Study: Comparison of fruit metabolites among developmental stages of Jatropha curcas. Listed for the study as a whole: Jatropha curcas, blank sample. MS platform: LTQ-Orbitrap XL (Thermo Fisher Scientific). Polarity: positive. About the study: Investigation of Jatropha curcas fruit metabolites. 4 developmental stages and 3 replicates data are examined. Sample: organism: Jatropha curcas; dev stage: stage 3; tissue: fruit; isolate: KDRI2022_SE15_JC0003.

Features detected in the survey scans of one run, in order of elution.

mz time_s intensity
127.039 556 4.6e5
102.091 560 2.7e6
283.263 564 4.4e5
102.091 566 2.8e6
121.122 568 3.1e6
158.003 568 1.2e6
177.034 568 5.1e5
136.061 568 4.3e5
103.112 570 1.1e6
150.058 570 4.1e5
136.062 572 8.8e6
332.562 572 6.6e5
102.091 574 3.0e6
102.091 576 2.7e6
102.091 579 3.1e6
145.050 579 1.0e6
222.061 579 9.5e5
210.061 583 4.5e6
409.019 583 2.8e6
121.122 583 2.7e6
193.034 583 1.7e6
175.024 583 1.1e6
262.998 583 1.0e6
215.016 583 9.1e5
163.060 583 6.4e5
230.990 583 5.1e5
102.091 591 2.9e6
177.034 598 5.8e5
102.091 600 3.2e6
121.122 600 2.9e6
103.112 600 9.8e5
177.034 608 5.8e5
102.091 622 3.2e6
158.003 626 1.6e6
121.122 630 2.8e6
307.083 635 2.0e6
103.112 635 9.9e5
102.091 641 2.9e6
103.112 641 9.7e5
121.122 643 2.9e6
145.050 643 9.7e5
102.091 645 3.1e6
121.122 647 2.9e6
121.122 653 2.7e6
103.112 653 9.4e5
102.091 657 2.9e6
121.122 663 2.6e6
102.091 665 2.9e6
158.003 671 1.6e6
103.112 671 1.0e6
121.122 676 2.8e6
145.049 676 8.2e5
102.091 678 3.3e6
810.414 680 3.3e6
121.122 680 2.8e6
177.034 680 6.0e5
609.280 682 2.2e6
113.035 682 8.2e5
811.918 682 5.4e5
540.946 682 4.5e5
103.112 686 7.3e5
145.050 692 8.6e5
102.091 694 3.4e6
245.077 698 1.8e6
113.035 698 1.5e6
132.102 700 2.0e6
121.122 702 2.2e6
132.102 704 4.1e6
102.091 706 3.2e6
145.050 708 9.0e5
121.122 715 2.0e6
102.091 719 3.0e6
145.050 719 7.3e5
182.081 727 3.2e6
132.102 728 1.5e6
132.102 734 5.3e6
145.050 734 9.4e5
103.112 734 5.8e5
102.091 738 2.7e6
202.144 742 8.6e5
268.104 744 8.3e6
158.003 745 1.7e6
121.122 745 1.6e6
102.091 751 3.2e6
527.061 760 9.6e5
145.050 760 7.9e5
355.063 760 4.9e5
284.099 762 1.3e6
350.108 764 8.9e6
682.183 764 3.6e6
325.113 764 1.9e6
687.138 764 7.0e5
487.166 764 4.3e5
333.082 766 7.0e6
665.156 766 2.0e6
495.134 766 1.5e6
171.029 766 1.1e6
286.092 770 8.0e5
403.045 770 7.2e5
476.097 772 4.2e5
121.122 778 1.3e6
102.091 780 3.0e6
121.122 786 1.2e6
204.027 787 3.8e5
102.091 789 2.7e6
315.071 793 1.7e6
333.081 795 6.8e5
158.003 799 2.0e6
145.050 799 7.0e5
102.091 802 3.4e6
286.092 802 5.4e5
810.916 806 2.2e6
177.034 806 5.3e5
103.112 806 4.8e5
145.050 823 5.6e5
102.091 825 2.8e6
286.092 825 8.2e5
315.071 829 1.6e6
333.082 829 7.1e5
103.112 829 4.1e5
102.091 830 3.2e6
158.003 838 2.2e6
810.415 842 2.6e6
102.091 844 3.3e6
177.034 845 5.9e5
121.122 847 9.2e5
158.003 849 2.0e6
245.065 851 2.0e6
227.055 851 8.1e5
262.092 851 7.2e5
209.044 851 7.1e5
345.081 853 3.0e6
166.086 853 4.2e5
102.091 859 3.5e6
145.050 859 4.5e5
282.019 861 8.8e5
406.035 861 7.8e5
425.066 861 4.6e5
158.003 867 2.0e6
177.034 868 5.0e5
413.038 868 5.0e5
145.050 868 4.5e5
430.065 870 8.8e5
120.081 878 4.3e5
166.086 880 7.6e6
177.034 885 5.8e5
145.050 887 4.7e5
158.003 889 2.3e6
195.123 889 1.2e6
240.181 889 8.8e5
158.003 897 2.3e6
177.034 899 5.9e5
121.122 901 8.8e5
220.118 906 4.3e6
177.034 908 6.2e5
121.122 910 7.5e5
102.091 912 3.0e6
121.122 916 8.0e5
145.050 916 4.2e5
177.034 927 6.1e5
102.091 936 3.2e6
177.034 942 5.9e5
171.149 944 4.5e5
102.091 946 2.9e6
158.003 946 2.5e6
121.122 946 7.0e5
102.091 949 2.8e6
102.091 964 3.0e6
145.050 964 3.9e5
177.034 968 5.6e5
121.122 970 6.6e5
284.207 972 7.7e5
239.149 972 7.3e5
256.175 972 5.4e5
102.091 976 2.9e6
540.946 979 4.1e5
811.417 981 1.1e6
177.034 983 5.9e5
158.003 985 2.3e6
502.119 987 1.3e6
121.122 989 5.8e5
102.091 1000 3.0e6
177.034 1000 6.0e5
158.003 1006 2.7e6
102.091 1006 2.4e6
355.102 1006 7.9e5
102.091 1015 2.7e6
158.003 1019 3.1e6
102.091 1019 2.9e6
177.034 1019 6.7e5
171.149 1019 4.7e5
102.091 1027 3.1e6
599.161 1029 2.4e6
453.139 1029 1.9e6
200.092 1029 9.8e5
581.150 1029 7.7e5
205.097 1034 1.4e6
158.003 1036 2.6e6
121.122 1036 5.3e5
315.071 1042 1.5e6
502.119 1042 1.2e6
579.149 1050 6.6e5
177.034 1052 5.2e5
1258.157 1056 1.3e6
725.207 1057 8.1e5
342.176 1061 3.9e5
158.003 1065 2.5e6
102.091 1072 2.9e6
177.034 1072 5.4e5
215.608 1072 4.0e5
102.091 1089 2.8e6
583.165 1097 2.5e6
177.034 1097 5.9e5
725.207 1097 4.6e5
565.155 1097 4.5e5
158.003 1099 2.2e6
871.266 1099 7.8e5
957.084 1099 3.9e5
102.091 1100 2.6e6
438.103 1104 2.5e6
177.034 1104 4.9e5
983.063 1106 4.8e5
467.118 1108 5.1e5
339.107 1112 1.3e7
147.044 1112 4.0e6
409.071 1112 1.0e6
701.165 1112 4.8e5
481.061 1113 6.3e5
171.149 1123 4.4e5
158.003 1126 2.5e6
177.034 1132 5.2e5
158.003 1136 2.4e6
997.079 1136 6.1e5
581.150 1139 3.2e6
291.086 1145 3.8e6
941.089 1145 7.1e5
177.034 1145 4.7e5
1128.137 1145 3.8e5
369.118 1152 1.2e6
177.055 1152 4.0e5
437.144 1154 8.2e6
158.003 1156 2.1e6
467.082 1159 2.3e6
654.130 1159 7.8e5
102.091 1163 2.7e6
102.091 1166 2.9e6
289.142 1166 1.1e6
783.067 1168 2.0e7
970.115 1169 3.9e6
102.091 1176 2.7e6
799.062 1178 3.2e6
941.089 1178 2.1e6
1128.137 1178 9.8e5
1171.168 1178 4.6e5
986.110 1179 7.9e5
102.091 1181 2.8e6
959.099 1185 1.2e6
1146.147 1186 8.1e5
306.134 1190 5.5e5
177.034 1190 4.7e5
102.091 1192 3.1e6
565.155 1196 6.0e6
605.150 1203 1.9e6
299.076 1203 1.0e6
437.108 1203 6.2e5
177.034 1212 3.9e5
801.078 1214 5.9e6
988.126 1214 2.0e6
158.003 1219 1.8e6
205.134 1219 5.3e5
102.091 1226 2.3e6
1144.132 1226 1.1e6
957.084 1228 1.8e6
939.074 1228 4.9e5
102.091 1230 2.8e6
158.003 1231 2.0e6
177.034 1233 4.2e5
449.108 1235 1.2e7
158.003 1235 2.2e6
1122.127 1240 4.3e5
102.091 1242 2.5e6
158.003 1247 2.4e6
102.091 1249 2.7e6
177.034 1251 4.5e5
1184.128 1253 6.2e5
997.079 1255 2.3e6
449.108 1257 7.7e6
158.003 1262 2.0e6
986.111 1270 3.3e6
102.091 1270 2.8e6
781.052 1273 1.7e6
102.091 1277 2.8e6
619.093 1277 1.3e6
799.062 1283 1.4e7
491.118 1290 9.7e5
413.182 1295 2.0e6
997.079 1295 8.9e5
158.003 1300 2.1e6
398.176 1302 3.5e6
177.034 1307 4.4e5
430.174 1311 5.2e6
102.091 1314 2.4e6
158.003 1314 2.4e6
595.166 1314 1.3e6
415.169 1316 3.4e6
331.154 1316 4.9e5
589.155 1320 6.0e5
102.091 1322 2.6e6
771.104 1323 4.4e6
958.152 1325 1.3e6
785.083 1330 3.4e6
972.132 1330 1.1e6
433.113 1334 9.8e6
102.091 1335 2.6e6
786.087 1335 1.3e6
158.003 1341 2.3e6
102.091 1343 2.7e6
177.034 1343 4.2e5
102.091 1352 2.2e6
449.107 1354 6.1e5
177.034 1354 4.5e5
102.091 1356 2.3e6
158.003 1358 2.3e6
102.091 1359 2.6e6
684.311 1369 7.7e5
177.034 1377 4.1e5
102.091 1378 2.6e6
171.149 1378 3.9e5
102.091 1382 2.1e6
158.003 1386 2.3e6
579.170 1395 3.7e6
102.091 1395 2.4e6
102.091 1402 2.6e6
102.091 1406 2.7e6
815.093 1408 4.1e5
102.091 1412 2.4e6
102.091 1421 2.4e6
102.091 1427 2.8e6
373.222 1427 7.8e5
177.034 1429 4.2e5
102.091 1430 2.3e6
158.003 1430 2.2e6
158.003 1434 2.4e6
177.034 1442 3.9e5
102.091 1447 2.4e6
158.003 1449 1.9e6
171.149 1455 4.0e5
102.091 1456 2.3e6
171.149 1468 4.0e5
102.091 1473 2.6e6
158.003 1473 2.2e6
102.091 1485 2.3e6
102.091 1488 2.4e6
158.003 1496 2.0e6
102.091 1501 2.5e6
158.003 1507 2.0e6
102.091 1513 2.3e6
158.003 1524 2.0e6
102.091 1526 2.2e6
102.091 1533 2.5e6
102.091 1552 2.4e6
102.091 1556 2.4e6
345.060 1556 1.1e6
102.091 1567 2.3e6
102.091 1571 2.4e6
247.144 1582 2.1e6
102.091 1583 2.4e6
102.091 1585 2.3e6
102.091 1595 2.3e6
158.003 1596 1.7e6
207.159 1602 2.2e6
224.186 1602 1.2e6
252.217 1602 7.1e5
102.091 1613 2.1e6
102.091 1630 2.7e6
102.091 1637 2.2e6
171.149 1639 4.3e5
102.091 1649 2.7e6
810.414 1650 2.5e6
102.091 1669 2.6e6
158.003 1671 1.6e6
171.149 1671 3.9e5
102.091 1680 2.7e6
102.091 1688 2.4e6
102.091 1695 2.2e6
102.091 1701 2.1e6
102.091 1714 2.5e6
158.003 1716 1.3e6
102.091 1723 2.3e6
102.091 1749 2.3e6
158.003 1755 1.1e6
102.091 1757 2.0e6
102.091 1762 2.5e6
158.003 1781 9.1e5
102.091 1787 2.4e6
102.091 1798 2.1e6
102.091 1802 2.8e6
346.259 1802 1.3e6
293.211 1802 1.1e6
311.221 1802 6.5e5
